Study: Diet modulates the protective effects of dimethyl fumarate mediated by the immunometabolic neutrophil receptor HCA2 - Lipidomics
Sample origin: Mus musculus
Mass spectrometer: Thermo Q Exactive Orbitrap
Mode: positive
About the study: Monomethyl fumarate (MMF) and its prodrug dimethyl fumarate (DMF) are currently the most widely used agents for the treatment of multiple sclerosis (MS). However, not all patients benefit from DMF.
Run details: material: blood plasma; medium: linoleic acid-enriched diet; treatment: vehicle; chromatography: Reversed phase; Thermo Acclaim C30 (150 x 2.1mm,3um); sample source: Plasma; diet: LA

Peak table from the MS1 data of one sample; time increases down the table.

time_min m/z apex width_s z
18.96 1434.205 3.5e5 12 -
18.96 1356.156 3.3e5 8 1
18.96 1407.176 2.7e5 8 1
18.96 891.703 2.1e5 27 1
18.96 1433.190 2.1e5 12 -
18.98 711.569 3.9e6 10 1
18.98 700.658 9.1e5 11 1
18.98 660.666 5.4e5 10 -
18.98 599.503 4.4e5 14 1
18.98 545.457 3.8e5 28 1
18.98 916.740 3.7e5 11 -
18.98 773.666 3.4e5 26 -
18.98 799.683 3.3e5 21 1
18.98 802.695 3.1e5 11 1
18.98 807.647 3.0e5 11 1
18.98 921.696 2.9e5 10 -
18.98 678.676 2.3e5 11 -
18.98 1040.803 2.2e5 12 1
18.98 1484.226 2.2e5 10 -
19.03 1018.821 4.7e5 12 1
19.06 1106.873 1.0e6 17 1
19.06 1218.387 1.0e6 12 1
19.06 1351.374 8.9e5 9 1
19.06 1216.388 8.6e5 12 -
19.06 1350.375 6.6e5 9 -
19.06 1354.373 5.4e5 6 1
19.06 661.555 4.6e5 13 1
19.08 731.617 1.1e7 11 1
19.08 866.724 1.1e7 11 1
19.08 726.661 1.0e7 11 1
19.08 871.679 8.9e6 11 1
19.08 752.677 7.3e6 11 1
19.08 757.632 6.9e6 11 1
19.08 858.731 1.1e6 26 1
19.08 481.425 1.1e6 11 1
19.08 535.472 1.0e6 11 1
19.08 887.653 9.5e5 11 1
19.08 747.591 7.2e5 11 1
19.08 865.689 6.5e5 14 -
19.08 675.591 5.7e5 14 1
